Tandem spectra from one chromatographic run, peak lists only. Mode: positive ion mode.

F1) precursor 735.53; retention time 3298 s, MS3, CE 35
{"m_z": [570.3596, 542.5257, 491.2650, 471.3441, 455.4036, 453.1038, 425.6148, 397.3227, 360.0726, 326.0282], "I": [68, 5, 100, 18, 5, 15, 5, 6, 4, 30]}

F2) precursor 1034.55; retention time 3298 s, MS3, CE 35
{"m_z": [1016.4402, 1006.5117, 963.4430, 937.3838, 935.4941, 918.9030, 917.6573, 790.3817, 534.4247, 471.3962], "I": [100, 69, 33, 16, 56, 18, 26, 62, 14, 24]}

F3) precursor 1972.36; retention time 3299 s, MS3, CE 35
{"m_z": [1970.5742, 1967.9915, 1965.7107, 1964.2590, 1961.2397, 1960.5171, 1946.1460, 1939.7385, 1921.9502, 1903.1790], "I": [60, 40, 37, 72, 29, 100, 37, 18, 95, 17]}

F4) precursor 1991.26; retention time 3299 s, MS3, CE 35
{"m_z": [1989.1912, 1987.3564, 1981.7175, 1979.6750, 1969.3911, 1962.6355, 1944.0256, 1937.0437, 1917.1633, 1912.8979], "I": [97, 25, 100, 25, 31, 36, 71, 22, 17, 32]}

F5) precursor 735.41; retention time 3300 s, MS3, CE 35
{"m_z": [588.5095, 570.3187, 542.3286, 491.2797, 473.3432, 453.0579, 425.5402, 326.5954, 325.9102, 229.2132], "I": [7, 100, 5, 99, 8, 13, 15, 10, 29, 4]}

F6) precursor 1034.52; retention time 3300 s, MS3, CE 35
{"m_z": [1006.3850, 998.9421, 935.5436, 919.9817, 917.3304, 892.5493, 864.6527, 852.7982, 790.4017, 336.9392], "I": [100, 51, 25, 19, 22, 35, 38, 33, 30, 50]}

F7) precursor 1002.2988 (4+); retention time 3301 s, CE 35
{"m_z": [1998.5072, 1995.2719, 1990.2662, 1984.9949, 1979.7843, 1964.8934, 1958.0350, 1941.7728, 1908.6051, 1820.2047], "I": [92, 31, 55, 60, 22, 37, 20, 100, 21, 54]}

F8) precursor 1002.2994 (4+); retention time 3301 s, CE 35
{"m_z": [1999.4735, 1995.6010, 1991.8962, 1986.3005, 1984.8031, 1976.9977, 1963.1708, 1960.2509, 1958.4075, 1916.5853], "I": [32, 37, 28, 43, 68, 34, 75, 67, 100, 63]}

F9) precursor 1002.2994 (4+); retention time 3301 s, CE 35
{"m_z": [1998.9108, 1989.2151, 1966.6671, 1965.5363, 1963.2050, 1958.1688, 1954.4178, 1937.6588, 1935.4094, 1921.9940], "I": [80, 87, 100, 98, 49, 96, 47, 40, 39, 43]}

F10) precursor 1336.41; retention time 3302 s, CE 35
{"m_z": [1318.6847, 1301.6458, 676.7218], "I": [100, 33, 23]}

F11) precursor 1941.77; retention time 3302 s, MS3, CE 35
{"m_z": [1939.7908, 1933.0444, 1923.6262, 1907.6980, 1905.8328, 1904.7615, 1892.2324, 1874.5166, 1861.5869, 1839.4387], "I": [51, 35, 18, 53, 27, 20, 100, 44, 19, 64]}

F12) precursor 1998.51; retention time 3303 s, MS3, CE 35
{"m_z": [1996.5637, 1989.7095, 1987.3564, 1984.7502, 1983.6238, 1966.1384, 1946.8591, 1927.5525, 1908.0012, 1838.6355], "I": [5, 7, 13, 100, 21, 4, 5, 8, 6, 8]}

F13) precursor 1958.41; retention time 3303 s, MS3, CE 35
{"m_z": [1956.3645, 1952.4836, 1939.7029, 1938.9985, 1936.1562, 1931.2493, 1924.8691, 1914.8203, 1876.8994, 1725.9246], "I": [8, 5, 5, 100, 5, 10, 7, 12, 10, 5]}

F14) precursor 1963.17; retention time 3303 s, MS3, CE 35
{"m_z": [1959.9314, 1958.2097, 1956.4670, 1953.2795, 1948.8403, 1940.2534, 1933.4558, 1929.4800, 1926.1125, 1889.2031], "I": [52, 51, 100, 46, 32, 23, 69, 25, 84, 31]}

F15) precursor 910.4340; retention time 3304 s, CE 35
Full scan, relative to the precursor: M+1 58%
{"m_z": [892.5746, 863.9987, 835.9957, 729.0540, 632.2030, 631.5668, 604.0513, 539.2451, 469.0186, 279.2339], "I": [6, 7, 5, 4, 100, 4, 13, 30, 5, 6]}

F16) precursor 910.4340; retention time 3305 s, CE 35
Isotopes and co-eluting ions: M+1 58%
{"m_z": [892.9032, 653.4255, 652.7819, 633.2717, 632.1717, 605.1469, 604.0915, 540.3538, 539.2880, 470.1207], "I": [7, 4, 5, 100, 49, 20, 13, 38, 30, 7]}

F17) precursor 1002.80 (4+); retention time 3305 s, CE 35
{"m_z": [1999.9260, 1998.1083, 1997.0743, 1994.3534, 1983.1594, 1974.5837, 1955.1180, 1952.1136, 1948.1770, 1921.4452], "I": [100, 33, 99, 61, 27, 73, 98, 74, 33, 37]}

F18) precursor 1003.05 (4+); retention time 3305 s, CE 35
{"m_z": [1994.3204, 1991.4115, 1983.4940, 1972.3722, 1970.8816, 1951.8010, 1946.0082, 1943.9186, 1932.3387, 1926.2802], "I": [37, 38, 73, 81, 30, 27, 80, 100, 35, 38]}

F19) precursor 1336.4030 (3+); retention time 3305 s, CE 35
{"m_z": [1992.2362, 1984.0785, 1983.3505, 1979.4132, 1973.6295, 1970.1825, 1947.0276, 1939.8762, 1910.0559, 1851.8347], "I": [61, 87, 13, 100, 26, 19, 19, 20, 21, 14]}

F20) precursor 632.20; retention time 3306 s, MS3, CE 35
{"m_z": [604.2404, 603.6114, 519.3469, 469.4722, 468.8311, 374.3929, 346.2027, 261.1416, 233.1000], "I": [100, 5, 2, 11, 20, 3, 4, 3, 19]}

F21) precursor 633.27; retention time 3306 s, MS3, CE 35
{"m_z": [605.2363, 470.0230, 442.1214, 375.0258, 347.0683, 260.8861, 234.1418, 233.0730], "I": [100, 14, 4, 6, 4, 2, 9, 15]}

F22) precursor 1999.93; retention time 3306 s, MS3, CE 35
{"m_z": [1995.8508, 1994.5920, 1989.8855, 1981.9727, 1972.8518, 1958.5476, 1957.3794, 1944.1147, 1939.0159, 1921.5725], "I": [35, 24, 23, 44, 22, 32, 100, 52, 47, 30]}

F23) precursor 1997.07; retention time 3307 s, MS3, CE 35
{"m_z": [1992.3127, 1989.2927, 1984.6885, 1983.0142, 1972.7563, 1971.4846, 1970.0234, 1965.9055, 1946.1140, 1934.1958], "I": [100, 24, 10, 32, 12, 45, 28, 17, 17, 17]}

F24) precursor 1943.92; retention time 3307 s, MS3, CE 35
{"m_z": [1938.5803, 1936.9084, 1928.8098, 1920.8845, 1919.5085, 1906.8459, 1902.0422, 1893.4626, 1879.6707, 1854.6323], "I": [100, 67, 82, 77, 62, 34, 34, 36, 24, 29]}

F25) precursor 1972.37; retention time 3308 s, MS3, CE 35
{"m_z": [1969.1799, 1967.4148, 1966.3020, 1964.6477, 1961.0686, 1946.7871, 1934.0398, 1884.5750, 1883.5193, 1825.9248], "I": [32, 31, 48, 20, 52, 100, 77, 14, 25, 17]}

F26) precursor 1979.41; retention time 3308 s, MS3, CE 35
{"m_z": [1977.1619, 1974.0535, 1970.1123, 1967.6780, 1963.8242, 1961.3835, 1951.4600, 1950.8474, 1920.4294, 1880.9993], "I": [33, 9, 11, 41, 26, 21, 10, 13, 10, 100]}

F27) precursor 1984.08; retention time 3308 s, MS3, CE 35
{"m_z": [1980.8621, 1980.2175, 1977.8860, 1973.3958, 1970.8499, 1969.8772, 1954.0896, 1931.7400, 1923.1990, 1896.4797], "I": [50, 61, 54, 100, 61, 63, 71, 87, 37, 38]}

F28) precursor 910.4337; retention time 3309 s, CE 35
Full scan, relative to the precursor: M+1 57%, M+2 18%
{"m_z": [892.3835, 652.3908, 632.3127, 631.7087, 604.2289, 539.2577, 469.2106, 279.1613], "I": [4, 4, 100, 12, 21, 59, 8, 6]}

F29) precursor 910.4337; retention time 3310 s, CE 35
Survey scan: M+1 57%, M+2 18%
{"m_z": [729.2257, 652.3698, 633.2896, 632.1763, 605.2963, 604.1420, 540.2806, 539.2551, 469.1188, 279.3322], "I": [2, 3, 43, 100, 10, 23, 16, 64, 9, 10]}

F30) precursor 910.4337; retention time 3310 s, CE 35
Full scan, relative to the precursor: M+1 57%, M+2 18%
{"m_z": [899.1295, 894.5056, 634.3044, 633.2242, 632.2053, 606.2112, 605.2943, 541.3299, 540.3231, 539.3464], "I": [10, 8, 100, 92, 28, 19, 9, 24, 51, 16]}

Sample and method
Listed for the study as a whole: food metagenome, blank sample
Acquired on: LTQ-FT (Thermo Fisher Scientific)
This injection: food: Lactic acid bacteria beverages; organism: food metagenome
Data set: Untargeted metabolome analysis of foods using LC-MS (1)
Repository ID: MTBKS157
